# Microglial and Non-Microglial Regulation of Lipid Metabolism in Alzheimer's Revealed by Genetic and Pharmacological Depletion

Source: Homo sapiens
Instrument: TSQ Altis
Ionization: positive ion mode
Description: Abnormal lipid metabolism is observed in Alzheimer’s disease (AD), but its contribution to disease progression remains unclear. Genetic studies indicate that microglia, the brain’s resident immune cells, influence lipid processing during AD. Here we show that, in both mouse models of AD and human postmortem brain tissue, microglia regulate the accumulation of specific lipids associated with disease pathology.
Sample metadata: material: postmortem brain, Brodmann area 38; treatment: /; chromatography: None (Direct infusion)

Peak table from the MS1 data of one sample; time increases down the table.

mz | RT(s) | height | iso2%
844.7 | 351 | 4.8e5 | -
987.9 | 351 | 3.0e5 | -
957.0 | 352 | 3.6e5 | -
937.6 | 352 | 3.5e5 | -
876.1 | 352 | 3.0e5 | -
889.9 | 353 | 4.1e5 | -
648.2 | 353 | 3.9e5 | -
945.1 | 353 | 3.4e5 | -
826.1 | 354 | 4.3e5 | -
937.1 | 354 | 3.0e5 | -
999.4 | 354 | 2.9e5 | -
870.6 | 354 | 4.5e5 | -
950.1 | 354 | 4.4e5 | -
601.9 | 354 | 4.1e5 | -
973.1 | 354 | 3.2e5 | -
988.8 | 354 | 3.0e5 | -
894.5 | 354 | 2.8e5 | -
909.9 | 355 | 4.1e5 | -
952.6 | 355 | 3.9e5 | -
998.8 | 355 | 3.6e5 | -
995.6 | 355 | 2.9e5 | -
889.4 | 355 | 2.6e5 | -
959.8 | 356 | 4.6e5 | -
830.8 | 356 | 4.3e5 | -
892.6 | 356 | 4.1e5 | -
716.3 | 356 | 3.9e5 | -
869.6 | 356 | 3.7e5 | -
878.7 | 357 | 4.7e5 | -
912.3 | 357 | 3.7e5 | -
988.4 | 357 | 3.1e5 | -
982.8 | 357 | 2.9e5 | -
977.6 | 357 | 2.9e5 | -
940.1 | 357 | 2.7e5 | -
836.4 | 358 | 3.7e5 | -
886.4 | 358 | 3.4e5 | -
955.7 | 358 | 3.3e5 | -
975.0 | 358 | 3.2e5 | -
970.7 | 358 | 2.5e5 | -
918.1 | 358 | 3.5e5 | -
951.1 | 358 | 2.5e5 | -
716.8 | 359 | 4.6e5 | -
963.7 | 359 | 3.4e5 | -
998.3 | 359 | 3.1e5 | -
991.0 | 359 | 3.0e5 | -
987.1 | 359 | 2.8e5 | -
875.1 | 359 | 2.8e5 | -
983.3 | 359 | 2.6e5 | -
925.7 | 359 | 2.5e5 | -
877.9 | 360 | 3.8e5 | -
944.0 | 360 | 3.3e5 | -
933.4 | 360 | 3.2e5 | -
853.1 | 360 | 3.1e5 | -
935.8 | 360 | 3.0e5 | -
871.9 | 361 | 4.7e5 | -
899.8 | 361 | 3.9e5 | -
839.8 | 361 | 3.9e5 | -
910.7 | 361 | 3.5e5 | -
864.2 | 362 | 3.2e5 | -
883.3 | 362 | 3.2e5 | -
987.6 | 362 | 3.2e5 | -
977.9 | 362 | 3.1e5 | -
958.9 | 362 | 2.8e5 | -
902.1 | 362 | 2.8e5 | -
906.0 | 362 | 3.5e5 | -
981.4 | 362 | 3.2e5 | -
976.3 | 362 | 3.0e5 | -
991.7 | 362 | 2.7e5 | -
906.6 | 363 | 3.9e5 | -
688.2 | 363 | 3.9e5 | -
971.2 | 363 | 3.3e5 | -
910.3 | 363 | 3.3e5 | -
955.0 | 363 | 2.5e5 | -
668.0 | 364 | 4.8e5 | -
858.7 | 365 | 4.7e5 | -
892.2 | 365 | 4.0e5 | -
953.1 | 365 | 3.7e5 | -
843.4 | 365 | 3.6e5 | -
980.8 | 365 | 3.2e5 | -
677.6 | 366 | 4.7e5 | -
806.2 | 366 | 3.0e5 | -
746.2 | 366 | 4.3e5 | -
979.3 | 366 | 4.1e5 | -
810.9 | 366 | 4.0e5 | -
985.6 | 366 | 3.5e5 | -
829.1 | 366 | 3.4e5 | -
895.3 | 366 | 3.1e5 | -
844.9 | 367 | 4.3e5 | -
851.8 | 367 | 4.1e5 | -
976.5 | 367 | 3.5e5 | -
872.6 | 367 | 3.3e5 | -
909.5 | 368 | 4.6e5 | -
964.4 | 368 | 4.2e5 | -
714.6 | 368 | 4.1e5 | -
952.7 | 368 | 3.8e5 | -
960.3 | 368 | 3.6e5 | -
924.9 | 368 | 3.5e5 | -
989.6 | 368 | 2.8e5 | -
939.3 | 368 | 2.5e5 | -
966.2 | 369 | 4.3e5 | -
967.7 | 369 | 3.2e5 | -
970.5 | 369 | 3.2e5 | -
933.3 | 369 | 3.1e5 | -
975.3 | 369 | 3.1e5 | -
941.5 | 370 | 4.8e5 | -
912.8 | 370 | 4.3e5 | -
838.9 | 370 | 3.3e5 | -
826.1 | 370 | 4.4e5 | -
994.0 | 370 | 4.3e5 | -
893.0 | 370 | 4.0e5 | -
986.5 | 370 | 3.6e5 | -
836.6 | 371 | 4.7e5 | -
867.5 | 371 | 4.2e5 | -
986.1 | 371 | 4.1e5 | -
868.6 | 371 | 3.8e5 | -
882.3 | 371 | 3.7e5 | -
920.1 | 371 | 3.7e5 | -
941.9 | 371 | 3.4e5 | -
969.0 | 372 | 3.9e5 | -
974.5 | 372 | 3.7e5 | -
937.2 | 372 | 3.4e5 | -
895.3 | 372 | 3.4e5 | -
984.3 | 372 | 2.9e5 | -
906.1 | 372 | 2.8e5 | -
951.2 | 372 | 2.8e5 | -
919.2 | 372 | 2.6e5 | -
973.2 | 372 | 2.5e5 | -
731.3 | 373 | 4.7e5 | -
899.2 | 373 | 4.6e5 | -
891.2 | 373 | 4.5e5 | -
965.4 | 373 | 4.4e5 | -
623.9 | 373 | 4.3e5 | -
877.9 | 373 | 3.3e5 | -
960.6 | 373 | 3.3e5 | -
878.7 | 374 | 4.5e5 | -
868.0 | 374 | 4.4e5 | -
667.5 | 374 | 4.1e5 | -
857.9 | 374 | 3.8e5 | -
873.3 | 374 | 3.3e5 | -
938.9 | 374 | 3.1e5 | -
921.1 | 374 | 3.1e5 | -
987.8 | 374 | 4.4e5 | -
905.1 | 374 | 4.0e5 | -
879.5 | 375 | 4.1e5 | -
907.8 | 375 | 3.8e5 | -
923.6 | 375 | 3.6e5 | -
925.7 | 375 | 3.4e5 | -
957.3 | 375 | 3.3e5 | -
972.3 | 376 | 4.4e5 | -
827.1 | 376 | 4.0e5 | -
911.1 | 376 | 2.7e5 | -
894.2 | 376 | 2.4e5 | -
888.4 | 377 | 3.0e5 | -
881.0 | 377 | 2.9e5 | -
809.0 | 378 | 4.2e5 | -
934.2 | 378 | 3.9e5 | -
859.9 | 378 | 3.5e5 | -
917.6 | 378 | 3.3e5 | -
976.1 | 378 | 2.9e5 | -
750.1 | 378 | 4.8e5 | -
900.4 | 378 | 4.1e5 | -
899.7 | 378 | 4.0e5 | -
720.8 | 379 | 4.7e5 | -
823.0 | 379 | 4.5e5 | -
869.9 | 379 | 3.9e5 | -
940.4 | 379 | 3.5e5 | -
912.1 | 379 | 3.4e5 | -
964.6 | 379 | 3.3e5 | -
876.0 | 379 | 3.3e5 | -
951.5 | 379 | 3.1e5 | -
889.1 | 379 | 2.9e5 | -
916.9 | 379 | 2.9e5 | -
928.8 | 380 | 4.3e5 | -
805.9 | 380 | 3.9e5 | -
991.4 | 380 | 3.2e5 | -
883.7 | 381 | 4.5e5 | -
886.8 | 381 | 4.1e5 | -
957.6 | 381 | 4.0e5 | -
979.4 | 381 | 3.7e5 | -
997.0 | 381 | 3.1e5 | -
994.8 | 381 | 2.8e5 | -
874.6 | 382 | 4.0e5 | -
953.1 | 382 | 3.5e5 | -
935.9 | 382 | 2.3e5 | -
856.4 | 382 | 4.8e5 | -
886.1 | 382 | 3.8e5 | -
624.2 | 383 | 4.4e5 | -
986.6 | 383 | 4.3e5 | -
888.8 | 383 | 3.5e5 | -
905.3 | 383 | 3.1e5 | -
881.9 | 383 | 3.0e5 | -
939.4 | 383 | 2.8e5 | -
701.7 | 384 | 4.6e5 | -
868.5 | 384 | 4.3e5 | -
685.2 | 384 | 3.8e5 | -
985.8 | 384 | 3.4e5 | -
927.1 | 384 | 3.4e5 | -
935.3 | 384 | 3.4e5 | -
936.3 | 384 | 3.3e5 | -
864.1 | 385 | 2.9e5 | -
842.2 | 386 | 4.4e5 | -
